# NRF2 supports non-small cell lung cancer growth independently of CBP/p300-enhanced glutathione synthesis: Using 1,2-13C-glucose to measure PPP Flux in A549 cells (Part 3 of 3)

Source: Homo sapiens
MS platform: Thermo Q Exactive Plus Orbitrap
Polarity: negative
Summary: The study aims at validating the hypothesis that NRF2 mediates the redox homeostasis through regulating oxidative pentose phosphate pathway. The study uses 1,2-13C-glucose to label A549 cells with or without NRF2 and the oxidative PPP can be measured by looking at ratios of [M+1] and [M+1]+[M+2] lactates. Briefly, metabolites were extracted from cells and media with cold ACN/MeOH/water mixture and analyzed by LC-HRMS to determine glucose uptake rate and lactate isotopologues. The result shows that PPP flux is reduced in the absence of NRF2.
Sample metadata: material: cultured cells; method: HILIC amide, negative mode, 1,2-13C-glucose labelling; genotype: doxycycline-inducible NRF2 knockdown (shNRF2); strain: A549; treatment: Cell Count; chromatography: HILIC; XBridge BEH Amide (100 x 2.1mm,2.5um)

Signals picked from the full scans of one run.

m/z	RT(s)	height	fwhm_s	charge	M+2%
185.012	79	6.0e5	5	-	-
347.044	79	4.5e5	5	2	-
238.877	79	4.0e5	7	-	-
205.867	79	2.7e6	11	-	-
173.045	79	1.6e6	5	1	-
127.000	79	7.9e5	8	-	-
148.906	79	4.5e5	1	-	-
146.907	80	1.0e6	7	-	-
117.928	80	6.0e5	6	-	-
203.868	80	3.0e6	15	1	-
155.001	80	2.1e6	47	-	-
115.039	80	1.8e6	7	-	-
148.906	80	4.5e5	2	-	-
236.879	80	4.4e5	7	-	-
80.916	80	2.3e6	1	-	-
121.028	80	1.3e6	5	-	-
112.984	80	6.2e5	50	-	-
207.865	80	6.1e5	11	-	-
140.985	82	1.0e6	14	-	-
146.907	82	7.0e5	4	-	-
165.894	82	5.7e5	11	-	-
249.101	83	3.3e5	9	-	-
258.782	83	1.3e6	11	-	-
260.780	83	8.6e5	10	-	-
163.896	83	5.7e5	12	-	-
256.784	83	7.5e5	11	-	-
179.055	83	5.6e5	103	-	-
112.998	84	1.2e6	2	-	-
171.847	84	1.6e6	11	-	-
99.019	84	3.3e5	7	-	-
182.824	85	8.4e5	9	-	-
303.681	85	7.1e5	10	-	-
301.683	85	5.8e5	9	-	-
181.841	85	5.3e5	9	-	-
148.906	85	3.4e5	9	-	-
180.841	85	4.6e6	9	-	-
167.851	85	3.8e6	11	-	-
392.820	85	1.8e6	11	-	-
390.821	85	1.4e6	11	-	-
394.817	85	6.6e5	10	-	-
179.844	85	5.8e5	9	-	-
311.698	85	4.8e5	9	-	-
313.696	85	4.3e5	9	-	-
220.766	85	3.6e5	11	-	-
146.907	86	5.8e5	1	-	-
222.764	86	8.4e5	11	-	-
224.763	86	5.5e5	12	-	-
178.843	87	4.6e6	9	-	-
168.998	87	7.8e5	10	-	-
184.822	87	4.6e5	8	-	-
622.308	87	7.0e5	13	-	-
624.306	87	6.7e5	12	-	-
146.907	87	6.7e5	1	-	-
134.046	87	2.1e6	18	-	-
61.987	88	2.3e6	5	-	-
305.679	88	3.9e5	10	-	-
121.028	89	1.5e6	8	-	-
146.907	90	6.9e5	4	-	-
119.016	90	7.8e5	4	-	-
215.148	90	4.0e5	8	-	-
303.887	90	3.4e5	10	-	-
136.891	90	4.3e5	12	-	-
248.847	90	3.3e5	5	-	-
116.933	91	5.0e6	2	-	-
134.894	91	1.4e6	2	-	-
214.144	91	3.1e6	8	-	-
99.044	91	6.1e5	5	-	-
471.181	92	6.7e5	5	1	-
434.251	93	2.4e6	6	1	4
117.928	93	6.6e5	12	1	-
407.232	93	3.8e5	6	1	36
116.933	94	5.0e6	2	-	-
148.906	94	3.7e5	3	-	-
543.385	94	6.4e5	7	1	-
307.112	94	3.8e5	11	-	-
249.100	94	3.2e5	14	-	-
605.377	94	6.2e5	5	1	-
119.034	94	3.3e5	17	-	-
148.906	95	4.1e5	1	-	-
385.271	95	3.7e5	13	-	-
72.992	95	3.3e5	13	-	-
166.050	95	2.9e6	5	-	-
542.382	95	1.9e6	6	-	-
127.000	95	9.3e5	17	-	-
119.016	95	9.1e5	5	-	-
357.240	96	1.6e6	9	-	-
87.044	96	1.0e6	19	-	-
111.019	96	8.5e5	6	-	-
131.034	96	7.1e5	19	-	-
420.236	96	5.0e5	9	1	-
157.050	96	4.3e5	14	-	-
123.901	96	1.9e6	4	-	-
172.957	96	6.4e5	7	-	-
148.906	96	3.8e5	1	-	-
358.243	97	3.4e5	9	1	-
61.987	97	5.1e6	10	-	-
90.018	97	3.9e6	1	-	-
125.899	97	6.5e5	5	-	-
122.975	97	1.4e6	24	-	-
84.008	97	4.9e5	17	-	-
89.051	97	3.9e5	10	-	-
514.325	97	3.4e5	10	-	-
123.901	98	2.1e6	3	-	-
89.014	98	1.9e6	1	-	-
133.041	98	3.6e5	16	-	-
119.016	99	7.8e5	27	1	-
148.906	99	3.9e5	2	-	-
123.901	100	1.7e6	2	-	-
135.970	100	7.8e5	28	-	-
65.013	100	2.2e6	15	-	-
528.366	100	3.4e5	14	-	-
61.987	101	5.1e6	3	-	-
146.965	101	1.9e6	15	-	-
125.899	101	6.4e5	4	-	-
174.996	101	5.1e5	16	-	-
181.013	101	8.9e5	6	-	-
202.108	102	7.4e5	17	1	-
137.986	102	5.9e5	3	-	-
148.906	102	4.4e5	4	-	-
101.023	103	3.8e5	10	-	-
65.013	103	1.9e6	3	-	-
131.070	103	3.3e5	16	-	-
94.979	103	1.3e6	1	-	-
143.107	104	3.2e5	32	-	-
116.933	104	5.2e6	11	-	-
148.906	104	4.6e5	4	-	-
221.045	104	4.4e5	3	-	-
61.017	105	4.6e6	1	-	-
168.066	105	7.7e5	12	-	-
123.901	106	1.9e6	2	-	-
204.115	106	4.3e5	18	-	-
65.013	106	2.0e6	2	-	-
146.907	106	1.1e6	18	-	-
125.899	106	7.0e5	6	-	-
179.958	106	5.1e5	8	-	-
212.834	106	4.7e5	20	-	-
171.065	106	4.3e5	9	-	-
132.867	107	5.4e5	16	-	-
176.038	107	9.3e5	23	-	-
248.984	107	4.7e5	36	-	-
92.022	108	4.6e5	24	-	-
61.017	108	4.6e6	2	-	-
172.021	108	6.7e5	26	-	-
134.894	109	1.6e6	3	-	-
148.906	109	4.0e5	2	-	-
203.055	109	3.9e5	11	-	-
118.926	109	3.7e5	7	-	-
134.864	109	3.3e5	11	-	-
158.938	109	7.0e5	19	-	-
125.899	109	6.4e5	2	-	-
560.876	109	4.4e5	17	-	-
202.023	110	6.8e5	17	-	-
189.943	110	3.3e5	8	-	-
134.894	110	2.3e6	3	-	-
123.901	110	1.8e6	1	-	-
117.928	110	1.5e6	5	1	-
192.066	110	1.4e6	21	-	-
200.016	110	9.2e5	19	1	-
136.891	110	6.7e5	5	-	-
148.905	110	4.0e5	1	-	-
401.078	111	9.3e5	11	-	-
84.950	111	3.6e5	21	-	-
203.026	111	2.3e6	18	-	-
236.953	112	6.1e5	3	-	-
207.988	112	3.7e5	10	-	-
165.018	112	8.8e5	10	1	-
194.905	112	3.5e6	5	-	-
65.013	112	2.4e6	6	-	-
125.899	112	6.5e5	3	-	-
195.905	112	4.8e5	6	-	-
216.853	112	3.3e5	2	-	-
65.013	114	2.1e6	8	-	-
238.913	114	5.2e5	4	-	-
148.906	114	4.1e5	4	-	-
99.008	114	4.6e5	6	-	-
160.935	115	4.7e6	13	-	-
161.935	115	6.3e5	11	-	-
146.907	116	1.0e6	14	-	-
90.045	116	5.2e5	4	-	-
123.901	117	2.3e6	7	-	-
470.248	117	5.9e5	8	-	-
122.975	117	1.4e6	17	-	-
89.990	117	5.3e5	6	-	-
159.938	118	1.2e6	11	-	-
458.167	118	4.1e5	9	-	-
61.017	118	4.8e6	2	-	-
148.906	118	4.3e5	6	-	-
427.256	118	3.3e5	9	-	-
233.103	119	3.6e6	5	1	-
98.023	119	7.0e5	17	-	-
457.165	119	1.4e6	9	-	-
277.110	119	3.7e5	5	-	-
125.899	119	9.7e5	8	-	-
624.354	119	7.6e5	10	1	-
481.223	119	3.8e5	10	1	-
441.201	119	4.3e5	12	-	-
178.951	120	4.3e5	23	-	-
195.078	120	5.8e5	6	-	-
79.956	120	4.9e5	7	-	-
61.017	121	4.5e6	2	-	-
455.222	121	6.0e5	9	-	-
158.081	121	3.7e5	16	-	-
116.933	121	4.5e6	7	-	-
141.016	121	4.4e6	17	-	-
61.017	122	4.8e6	2	-	-
112.954	122	5.2e5	12	-	-
79.956	122	5.1e5	3	-	-
105.016	122	4.7e5	8	-	-
148.906	122	3.6e5	3	-	-
93.045	122	6.6e5	6	-	-
137.035	123	3.2e6	4	-	-
137.035	124	2.8e6	3	-	-
214.832	124	5.4e5	2	-	-
415.198	124	4.5e5	2	1	35
117.055	124	1.5e6	8	-	-
127.896	125	9.3e5	3	-	-
153.868	125	5.4e5	17	-	-
189.076	125	3.6e5	4	-	-
61.017	125	4.9e6	5	-	-
94.924	125	3.0e6	1	-	-
144.044	125	6.0e5	2	-	-
220.065	125	4.3e5	3	-	-
242.140	125	3.8e5	3	-	-
174.963	125	7.4e5	3	1	35
223.798	125	5.5e5	5	-	-
221.800	125	3.7e5	5	-	-
65.013	126	2.0e6	26	-	-
699.492	126	3.8e5	3	-	-
89.014	126	2.3e6	5	-	-
564.342	126	1.7e6	3	1	35
152.938	126	1.7e6	4	-	-
194.905	126	1.5e6	2	-	-
260.062	126	6.6e5	4	-	-
79.956	126	5.2e5	3	-	-
204.942	126	3.8e5	3	-	-
294.032	126	2.2e6	4	1	33
154.936	126	5.9e5	5	-	-
444.254	126	4.5e5	5	1	-
225.796	126	3.4e5	7	-	-
224.067	127	1.5e6	4	1	-
259.059	127	1.1e6	3	-	-
128.009	127	6.8e5	3	-	-
187.110	127	4.6e5	3	-	-
375.206	127	3.6e5	4	-	-
260.051	127	3.3e5	3	-	-
186.103	127	1.3e6	6	-	-
339.229	127	1.2e6	6	1	-
186.097	127	4.4e5	6	-	-
180.077	127	3.3e5	3	-	-
114.935	128	3.8e6	4	-	-
125.899	128	2.7e6	14	-	-
135.894	128	1.6e6	5	-	-
171.831	128	9.5e5	21	-	-
188.117	128	2.3e6	3	-	-
169.833	128	1.9e6	23	-	-
444.770	128	3.7e5	5	-	-
136.891	129	4.7e6	11	-	-
348.870	129	3.4e6	27	-	-
134.046	129	1.8e6	13	-	-
142.123	129	9.6e5	3	-	-
168.102	129	5.4e5	4	-	-
135.894	129	1.7e6	3	-	-
155.001	129	7.9e5	19	-	-
373.234	129	5.7e5	3	-	-
115.014	129	4.9e5	2	-	-
268.117	129	3.8e5	4	-	-
187.110	129	1.5e6	3	-	-
167.020	129	3.3e5	3	-	-
201.026	129	6.1e5	4	-	-
158.020	129	4.4e5	6	-	-
286.039	130	4.6e5	3	-	-
155.865	130	4.0e5	17	-	-
167.836	130	1.6e6	22	-	-
346.872	130	4.6e6	27	-	-
446.768	130	4.7e5	5	-	-
350.867	130	6.8e5	17	-	-
134.046	131	2.1e6	1	-	-
178.050	131	7.5e5	9	-	-
158.938	132	1.4e6	38	-	-
61.017	132	3.0e6	1	-	-
258.135	132	2.1e6	3	1	-
137.891	132	6.0e5	15	-	-
136.862	132	2.8e6	52	-	-
188.092	133	4.9e5	8	-	-
61.017	134	3.4e6	5	-	-
116.927	134	1.5e6	19	-	-
699.492	134	4.1e5	4	1	-
384.251	135	2.6e6	3	1	3
135.894	135	1.7e6	15	-	-
216.124	135	6.7e5	3	-	-
329.208	135	3.3e5	3	-	-
115.039	135	3.7e5	15	-	-
136.891	136	4.5e6	2	-	-
173.967	136	3.3e5	18	-	-
166.017	136	2.9e6	28	-	-
138.859	137	4.3e5	52	-	-
242.961	137	5.5e5	20	-	-
164.983	138	3.2e5	8	-	-
277.942	138	3.2e5	18	-	-
215.128	138	4.6e5	5	-	-
258.135	139	1.3e6	3	1	-
279.039	139	4.1e5	7	-	-
207.029	139	2.4e6	3	1	-
245.034	139	1.5e6	9	-	-
163.039	139	8.4e5	2	-	-
165.018	139	4.8e5	28	-	-
176.960	139	4.4e5	18	-	-
122.975	139	1.2e6	6	-	-
250.072	139	1.2e6	7	1	31
174.963	139	1.1e6	20	-	-
247.031	139	5.2e5	9	-	-
213.017	139	4.8e5	6	-	-
280.042	139	3.9e5	6	-	-
266.998	139	3.8e5	17	-	-
259.050	139	3.3e5	7	-	-
168.989	140	3.9e6	31	-	-
148.027	140	1.8e6	5	-	-
150.024	140	6.8e5	5	-	-
84.950	140	4.1e5	16	-	-
398.104	140	3.9e5	16	-	-
325.213	140	1.6e6	3	1	-
95.951	140	8.4e5	20	-	-
439.212	140	8.0e5	3	1	-
168.066	140	5.2e5	9	-	-
277.978	140	3.7e5	19	-	-
112.050	140	3.1e6	6	-	-
514.350	140	2.4e6	5	1	6
135.970	140	1.0e6	46	-	-
82.953	140	9.5e5	24	-	-
79.956	140	5.6e5	17	-	-
111.080	140	4.2e5	3	-	-
220.065	140	3.8e5	6	-	-
361.190	140	3.8e5	3	-	-
303.013	140	1.2e6	44	1	-
278.975	140	7.7e5	20	-	-
550.327	140	4.1e5	5	-	-
194.905	141	1.2e6	19	-	-
301.051	141	4.0e5	9	-	-
302.066	141	3.9e5	7	-	-
61.017	141	3.2e6	1	-	-
115.014	141	1.9e6	1	-	-
96.968	141	1.2e6	20	-	-
187.060	141	5.6e5	15	-	-
173.003	141	3.3e5	34	-	-
275.981	142	5.3e5	21	-	-
371.105	142	4.7e5	38	-	-
61.017	142	3.1e6	1	-	-
136.891	142	4.4e6	3	-	-
208.934	142	2.2e6	39	-	-
276.978	142	1.8e6	23	-	-
158.020	142	5.1e6	5	1	-
278.938	142	6.9e5	18	-	-
275.036	142	5.8e5	40	-	-
305.010	142	5.1e5	30	-	-
248.847	142	3.8e5	32	-	-
191.057	143	7.0e5	24	-	-
115.014	143	2.4e6	3	1	-
193.997	143	3.9e5	5	-	-
61.017	143	3.1e6	2	1	-
188.035	143	1.9e6	20	-	-
144.044	143	7.3e5	14	-	-
183.015	143	4.7e5	3	-	-
250.981	143	4.5e5	19	-	-
192.049	143	3.5e5	15	-	-
711.492	144	4.7e5	3	-	-
249.970	144	5.5e5	64	-	-
192.060	144	1.7e6	19	-	-
210.931	144	9.5e5	38	-	-
251.945	144	7.7e5	25	-	-
281.055	144	6.8e5	6	-	-
222.990	144	4.8e5	23	-	-
312.909	144	1.2e6	42	1	-
311.912	144	3.8e5	20	-	-
355.838	145	1.0e6	39	-	-
356.915	145	4.6e5	21	-	-
359.833	145	4.2e5	33	-	-
228.124	145	3.9e5	12	-	-
357.835	145	1.0e6	40	-	-
162.041	146	6.4e5	8	-	-
134.046	146	1.1e6	4	-	-
253.942	147	5.7e5	23	-	-
252.941	147	2.8e6	38	-	-
110.898	147	4.6e5	55	-	-
108.901	148	6.9e5	55	-	-
248.960	148	5.4e5	173	-	-
302.928	148	5.2e5	21	-	-
90.018	148	1.4e6	5	-	-
330.919	149	2.5e6	34	-	-
254.938	149	1.1e6	35	-	-
197.957	149	2.0e6	43	-	-
329.923	149	7.3e5	28	-	-
200.950	149	5.2e5	16	-	-
199.953	149	8.4e5	37	-	-
137.986	149	5.5e5	18	-	-
300.968	149	4.3e5	19	-	-
234.931	150	9.1e5	20	-	-
247.050	150	6.9e5	10	-	-
245.043	150	3.5e5	10	-	-
61.017	150	2.3e6	3	-	-
249.976	150	1.5e6	173	-	-
